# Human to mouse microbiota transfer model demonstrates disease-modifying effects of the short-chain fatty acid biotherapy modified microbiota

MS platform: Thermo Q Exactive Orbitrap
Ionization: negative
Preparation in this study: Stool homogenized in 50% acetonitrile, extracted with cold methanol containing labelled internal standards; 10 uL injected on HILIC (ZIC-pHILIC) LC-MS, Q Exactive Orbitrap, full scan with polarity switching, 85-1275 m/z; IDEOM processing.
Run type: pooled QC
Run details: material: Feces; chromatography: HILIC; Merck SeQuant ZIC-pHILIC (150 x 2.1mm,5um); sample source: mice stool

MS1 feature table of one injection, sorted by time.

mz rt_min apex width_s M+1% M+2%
106.041 0.39 8.7e5 9 - -
109.041 1.02 3.9e5 4 - -
107.036 1.02 2.8e5 5 - -
121.052 1.02 2.7e5 4 - -
106.041 1.23 1.2e6 10 - -
107.036 1.76 2.3e6 4 - -
109.041 1.76 2.2e6 4 - -
121.052 1.76 1.9e6 4 - -
136.052 1.76 1.4e6 4 - -
163.062 1.76 1.2e6 4 - -
132.057 1.76 1.2e6 4 - -
148.052 1.76 1.1e6 4 - -
122.036 1.76 9.8e5 5 - -
145.052 1.76 9.3e5 4 - -
124.051 1.76 8.6e5 4 - -
134.036 1.76 7.2e5 4 - -
150.067 1.76 7.1e5 4 - -
133.052 1.76 7.1e5 4 - -
120.057 1.76 6.5e5 4 - -
131.036 1.76 6.1e5 4 - -
91.030 1.76 5.6e5 4 - -
123.056 1.76 5.5e5 4 - -
177.078 1.76 5.2e5 4 - -
159.067 1.76 4.5e5 4 - -
147.067 1.76 4.4e5 4 - -
171.067 1.76 4.4e5 4 - -
157.051 1.76 4.3e5 4 - -
189.078 1.76 4.2e5 8 - -
138.067 1.76 4.2e5 5 - -
110.036 1.76 4.1e5 6 - -
111.056 1.76 4.0e5 4 - -
162.067 1.76 3.9e5 5 - -
125.035 1.76 3.9e5 4 - -
161.047 1.76 3.6e5 4 - -
118.041 1.76 3.5e5 4 - -
130.041 1.76 3.4e5 4 - -
95.025 1.76 3.3e5 4 - -
186.078 1.76 3.3e5 4 - -
97.041 1.76 3.1e5 5 - -
92.025 1.76 2.7e5 4 - -
137.035 1.76 2.7e5 4 - -
121.041 1.76 2.7e5 4 - -
105.046 1.76 2.6e5 4 - -
109.041 2.63 3.7e5 5 - -
107.036 2.63 3.3e5 5 - -
106.041 2.76 1.3e6 4 6 -
107.036 2.76 3.1e5 4 - -
487.305 2.93 8.4e5 11 28 37
713.473 2.93 2.8e5 8 35 39
134.895 3.02 4.0e5 4 - -
109.041 3.02 3.1e5 5 - -
865.500 3.04 2.2e6 18 - -
738.507 3.05 1.6e6 16 - -
740.517 3.05 6.2e5 13 54 -
745.501 3.05 2.9e5 7 - -
777.516 3.05 2.7e5 5 - -
603.445 3.07 3.1e5 5 - -
468.321 3.07 2.9e5 5 - -
666.059 3.08 1.3e6 16 51 -
866.504 3.08 1.2e6 16 53 -
602.445 3.08 4.8e5 9 - -
824.511 3.08 3.2e5 8 - -
442.335 3.08 3.1e5 6 - -
509.750 3.10 8.3e5 10 30 -
278.727 3.10 5.1e5 10 - -
715.510 3.10 4.8e5 11 - -
313.217 3.10 4.2e5 7 - -
564.337 3.10 3.4e5 5 - -
495.349 3.11 1.3e6 14 - -
560.475 3.11 5.2e5 9 - -
474.256 3.11 5.0e5 7 54 -
825.514 3.11 3.4e5 6 - -
460.743 3.11 3.2e5 7 - -
647.488 3.11 2.8e5 6 - -
654.461 3.11 2.8e5 9 - -
486.759 3.11 2.8e5 7 - -
573.451 3.13 2.6e6 14 - -
461.751 3.13 2.6e6 16 - -
552.463 3.13 1.9e6 16 - -
463.289 3.13 1.6e6 14 - -
574.453 3.13 1.6e6 14 - -
481.333 3.13 1.1e6 13 33 -
588.469 3.13 8.6e5 9 - -
654.513 3.13 8.1e5 8 - -
631.494 3.13 7.5e5 8 - -
468.304 3.13 7.0e5 6 - -
541.320 3.13 5.1e5 8 - -
565.313 3.13 4.2e5 6 - -
449.750 3.13 3.3e5 9 - -
575.466 3.14 2.4e6 14 - -
566.479 3.14 1.6e6 15 - -
616.461 3.14 1.3e6 12 - -
577.482 3.14 1.1e6 10 - -
923.505 3.14 9.8e5 15 - -
505.299 3.14 9.6e5 10 - -
595.491 3.14 8.9e5 9 - -
94.980 3.14 8.0e5 16 - -
553.345 3.14 7.5e5 6 - -
555.441 3.14 7.3e5 10 - -
460.348 3.14 6.0e5 5 - -
538.448 3.14 5.4e5 10 - -
315.643 3.14 3.9e5 8 - -
460.240 3.16 6.1e5 5 - -
333.280 3.16 4.3e5 5 - -
286.223 3.17 1.8e6 10 - -
537.320 3.17 1.2e6 8 - -
625.478 3.17 9.3e5 10 - -
553.341 3.17 7.5e5 8 - -
489.275 3.19 1.5e6 11 - -
339.326 3.19 1.5e6 9 - -
509.250 3.19 1.3e6 16 - -
480.288 3.19 6.4e5 5 - -
508.317 3.20 2.5e6 15 - -
594.481 3.20 1.7e6 14 - -
549.320 3.20 1.4e6 9 - -
552.336 3.22 2.7e6 10 - -
591.463 3.22 2.3e6 16 - -
525.324 3.22 1.5e6 7 - -
524.308 3.22 1.3e6 5 - -
431.316 3.22 9.3e5 6 - -
365.342 3.23 2.5e6 12 - -
445.365 3.23 1.1e6 6 - -
491.279 3.25 2.8e6 10 - -
314.119 3.37 2.4e6 12 - -
536.475 3.58 2.7e6 7 - -
337.311 3.61 2.5e6 19 - -
185.155 3.67 2.7e6 23 - -
373.238 3.69 2.5e6 8 - -
311.186 3.70 2.7e6 16 - -
261.178 3.70 2.6e6 12 - -
293.176 3.79 2.8e6 45 - -
510.289 3.82 2.4e6 17 - -
283.191 3.82 2.2e6 24 - -
471.313 3.82 2.0e6 6 - -
235.170 3.82 1.8e6 5 - -
169.123 3.85 1.8e6 11 - -
495.307 3.87 2.5e6 19 - -
482.302 3.88 2.5e6 13 - -
294.147 3.88 1.8e6 6 - -
455.321 3.88 1.7e6 14 - -
281.207 3.91 2.8e6 14 - -
308.268 3.91 1.7e6 16 - -
551.303 3.93 2.9e6 15 - -
584.356 3.93 2.6e6 14 - -
275.149 3.93 2.4e6 24 - -
431.316 3.93 2.0e6 15 - -
259.207 3.93 1.6e6 9 - -
377.233 3.94 2.6e6 23 - -
256.141 3.94 2.4e6 5 - -
480.310 3.96 2.7e6 40 - -
235.170 3.96 2.2e6 9 - -
225.186 3.96 1.7e6 5 - -
325.202 3.97 2.4e6 16 - -
354.273 3.99 1.9e6 5 - -
361.180 3.99 1.6e6 6 - -
225.149 3.99 1.1e6 5 - -
261.178 4.00 2.5e6 15 - -
557.329 4.00 2.4e6 5 - -
410.164 4.00 2.3e6 16 - -
461.327 4.00 1.6e6 11 - -
337.311 4.03 2.3e6 29 - -
272.231 4.05 2.0e6 10 - -
325.184 4.06 2.1e6 13 - -
457.337 4.06 1.7e6 13 - -
462.298 4.08 2.4e6 7 - -
582.282 4.09 1.5e6 5 - -
265.147 4.09 1.4e6 11 - -
582.340 4.11 2.5e6 51 - -
324.131 4.11 2.2e6 8 - -
379.177 4.11 2.2e6 6 - -
477.305 4.11 2.1e6 15 - -
459.376 4.11 2.1e6 6 - -
461.363 4.11 2.1e6 30 - -
283.206 4.11 1.8e6 13 - -
450.263 4.11 1.8e6 8 - -
275.131 4.14 2.5e6 16 - -
225.186 4.14 1.3e6 5 - -
183.103 4.14 1.3e6 14 - -
255.160 4.15 2.5e6 33 - -
471.314 4.15 2.3e6 44 - -
494.296 4.15 1.9e6 6 - -
197.118 4.15 1.8e6 6 - -
371.243 4.20 2.1e6 8 - -
94.980 4.20 1.9e6 14 - -
454.284 4.20 1.9e6 14 - -
537.487 4.20 1.8e6 11 - -
551.305 4.21 2.7e6 15 - -
227.129 4.21 2.1e6 13 - -
369.264 4.21 1.9e6 15 - -
582.282 4.23 2.3e6 5 - -
495.309 4.23 1.8e6 13 - -
425.251 4.24 2.7e6 31 - -
349.003 4.24 2.4e6 30 - -
322.275 4.24 2.3e6 51 - -
514.323 4.24 2.2e6 5 - -
397.259 4.24 1.7e6 10 - -
501.173 4.26 2.2e6 11 - -
483.277 4.26 2.2e6 19 - -
269.212 4.26 2.0e6 23 - -
251.202 4.26 1.6e6 12 - -
391.212 4.27 2.8e6 5 - -
609.508 4.29 2.7e6 15 - -
285.243 4.29 2.5e6 25 - -
579.264 4.29 2.3e6 20 - -
468.238 4.29 1.9e6 13 - -
584.355 4.29 1.9e6 6 - -
187.097 4.29 1.8e6 16 - -
463.341 4.29 1.4e6 14 - -
263.632 4.29 1.3e6 9 - -
553.320 4.32 2.9e6 33 - -
305.176 4.32 2.6e6 23 - -
457.335 4.32 1.3e6 5 - -
410.164 4.33 1.9e6 7 - -
422.266 4.35 2.2e6 20 - -
294.216 4.35 1.9e6 6 - -
282.155 4.35 1.8e6 5 - -
469.332 4.35 1.7e6 8 - -
583.284 4.36 2.3e6 11 - -
250.156 4.36 1.9e6 7 - -
359.280 4.36 1.7e6 22 - -
467.275 4.38 1.8e6 7 - -
225.186 4.38 1.4e6 14 - -
313.108 4.39 2.8e6 33 - -
440.268 4.39 2.8e6 33 - -
277.201 4.39 2.0e6 15 - -
571.289 4.39 1.7e6 14 - -
462.298 4.41 2.1e6 26 - -
94.980 4.41 1.9e6 23 - -
327.253 4.41 1.8e6 10 - -
445.199 4.42 1.8e6 17 - -
473.329 4.44 1.8e6 16 - -
535.472 4.46 2.1e6 6 - -
490.361 4.47 2.2e6 23 - -
511.326 4.47 1.8e6 5 - -
316.633 4.49 2.3e6 22 - -
301.144 4.49 2.0e6 22 - -
267.160 4.49 2.0e6 5 - -
490.218 4.50 1.7e6 26 - -
512.333 4.52 2.2e6 20 - -
268.141 4.52 1.7e6 11 - -
464.311 4.52 1.2e6 13 - -
251.165 4.52 1.2e6 5 - -
422.265 4.53 1.8e6 17 - -
514.243 4.53 1.7e6 7 - -
359.281 4.53 1.7e6 6 - -
942.512 4.53 1.6e6 11 - -
371.244 4.53 1.5e6 17 - -
404.274 4.53 1.5e6 9 - -
285.207 4.53 1.3e6 6 - -
219.086 4.53 1.3e6 17 - -
275.131 4.55 1.9e6 17 - -
393.291 4.55 1.9e6 15 - -
251.201 4.55 1.4e6 5 - -
296.665 4.56 2.1e6 10 - -
450.262 4.56 1.8e6 17 - -
463.305 4.56 1.6e6 14 - -
293.067 4.56 1.3e6 5 - -
533.305 4.56 1.2e6 10 - -
283.189 4.56 1.2e6 7 - -
256.128 4.56 1.1e6 6 - -
316.135 4.58 2.2e6 16 - -
282.155 4.58 1.8e6 9 - -
256.140 4.59 1.5e6 15 - -
333.147 4.59 1.2e6 5 - -
182.046 4.61 2.7e6 7 - -
583.289 4.61 2.4e6 23 - -
447.311 4.61 2.0e6 12 - -
593.331 4.61 1.8e6 12 - -
582.282 4.61 1.8e6 19 - -
323.077 4.61 1.7e6 14 - -
394.228 4.61 1.7e6 8 - -
305.107 4.61 1.4e6 9 - -
460.283 4.62 2.4e6 23 - -
442.280 4.62 2.2e6 16 - -
115.076 4.62 1.8e6 11 - -
390.202 4.62 1.3e6 8 - -
214.109 4.62 1.2e6 5 - -
259.207 4.62 8.7e5 8 - -
129.056 4.64 2.8e6 10 - -
375.274 4.64 2.0e6 22 - -
329.106 4.64 1.6e6 5 - -
283.665 4.64 1.6e6 4 - -
450.297 4.65 2.0e6 8 - -
417.249 4.65 1.8e6 6 - -
522.245 4.65 1.8e6 19 - -
298.635 4.65 1.8e6 15 - -
380.177 4.65 1.4e6 4 - -
169.087 4.65 1.1e6 22 - -
412.239 4.67 2.3e6 9 - -
654.300 4.67 2.2e6 11 - -
415.188 4.67 1.7e6 4 - -
95.952 4.67 1.0e6 6 - -
392.183 4.68 2.6e6 7 - -
199.134 4.68 2.5e6 18 - -
601.288 4.68 2.5e6 13 - -
215.618 4.68 2.5e6 5 - -
589.302 4.68 2.3e6 19 - -
200.594 4.68 2.3e6 6 - -
338.172 4.68 2.0e6 5 - -
565.323 4.68 2.0e6 9 - -
197.118 4.68 1.9e6 31 - -
285.207 4.68 1.9e6 6 - -
299.186 4.68 1.6e6 8 - -
213.113 4.68 1.6e6 7 - -
429.248 4.68 1.4e6 16 - -
367.176 4.68 1.4e6 14 - -
293.151 4.68 1.4e6 10 - -
233.605 4.68 1.3e6 14 - -
548.280 4.68 1.3e6 7 - -
154.062 4.68 1.1e6 6 - -
201.113 4.70 2.4e6 5 - -
183.103 4.70 2.4e6 18 - -
317.640 4.70 2.3e6 8 - -
381.192 4.70 2.3e6 10 - -
276.139 4.70 2.3e6 5 - -
309.146 4.70 2.3e6 12 - -
185.118 4.70 2.2e6 7 - -
389.252 4.70 2.2e6 17 - -
423.202 4.70 2.2e6 12 - -
432.241 4.70 2.2e6 5 - -
384.596 4.70 2.1e6 5 - -
374.171 4.70 2.0e6 14 - -
271.129 4.70 2.0e6 18 - -
361.140 4.70 1.9e6 11 - -
353.197 4.70 1.9e6 14 - -
365.196 4.70 1.8e6 17 - -
326.173 4.70 1.8e6 17 - -
303.218 4.70 1.7e6 7 - -
203.100 4.70 1.6e6 5 - -
400.180 4.70 1.6e6 5 - -
315.145 4.70 1.6e6 6 - -
475.257 4.70 1.5e6 12 - -
371.207 4.70 1.5e6 5 - -
461.291 4.70 1.5e6 10 - -
355.212 4.70 1.5e6 12 - -
441.193 4.70 1.4e6 9 - -
192.108 4.70 1.4e6 5 - -
201.095 4.70 1.2e6 5 - -
199.098 4.70 1.0e6 21 - -
188.096 4.70 9.2e5 9 - -
540.256 4.71 2.7e6 7 41 -
228.634 4.71 2.4e6 6 - -
531.293 4.71 2.3e6 8 - -
391.212 4.71 2.2e6 5 - -
403.232 4.71 2.1e6 7 - -
233.102 4.71 2.0e6 18 - -
235.152 4.71 1.9e6 8 - -
448.237 4.71 1.9e6 5 - -
329.198 4.71 1.9e6 9 - -
242.142 4.71 1.1e6 5 - -
185.073 4.71 1.1e6 5 - -
293.133 4.73 2.5e6 5 - -
469.226 4.73 2.0e6 6 - -
277.126 4.73 1.7e6 6 - -
227.155 4.73 1.6e6 5 - -
266.127 4.73 1.5e6 7 - -
205.613 4.73 1.3e6 7 - -
150.097 4.74 2.4e6 8 - -
363.181 4.74 9.1e5 16 - -
449.327 4.76 1.8e6 4 - -
319.132 4.76 1.4e6 26 - -
271.228 4.77 1.0e6 4 - -
620.300 4.79 1.0e6 5 - -
377.291 4.80 9.3e5 7 - -
425.289 4.82 1.9e6 7 - -
333.147 4.82 1.3e6 12 - -
415.185 4.82 1.1e6 7 - -
277.072 4.82 9.7e5 11 - -
377.174 4.82 8.4e5 8 - -
261.128 4.83 2.8e6 6 - -
365.233 4.83 2.6e6 8 - -
465.322 4.83 2.5e6 5 - -
237.113 4.83 2.4e6 7 - -
314.209 4.83 2.4e6 5 - -
263.141 4.83 2.3e6 8 - -
267.160 4.83 2.2e6 19 - -
364.187 4.83 2.0e6 10 - -
539.251 4.83 1.9e6 7 - -
339.180 4.83 1.9e6 7 - -
432.242 4.83 1.8e6 5 - -
653.338 4.83 1.7e6 8 - -
214.109 4.83 1.7e6 13 - -
311.162 4.83 1.5e6 8 - -
245.139 4.83 1.3e6 10 - -
380.176 4.83 1.2e6 9 - -
279.088 4.83 1.2e6 33 - -
347.077 4.83 9.0e5 14 - -
358.142 4.83 8.8e5 5 - -
401.192 4.83 7.4e5 10 - -
223.098 4.83 7.2e5 9 - -
207.086 4.83 7.1e5 7 - -
324.157 4.85 2.9e6 8 - -
211.098 4.85 2.7e6 5 - -
265.144 4.85 2.4e6 7 - -
401.217 4.85 2.4e6 8 - -
275.114 4.85 2.4e6 5 - -
266.127 4.85 2.3e6 3 - -
315.180 4.85 2.3e6 8 - -
528.264 4.85 2.2e6 20 - -
357.167 4.85 2.1e6 25 - -
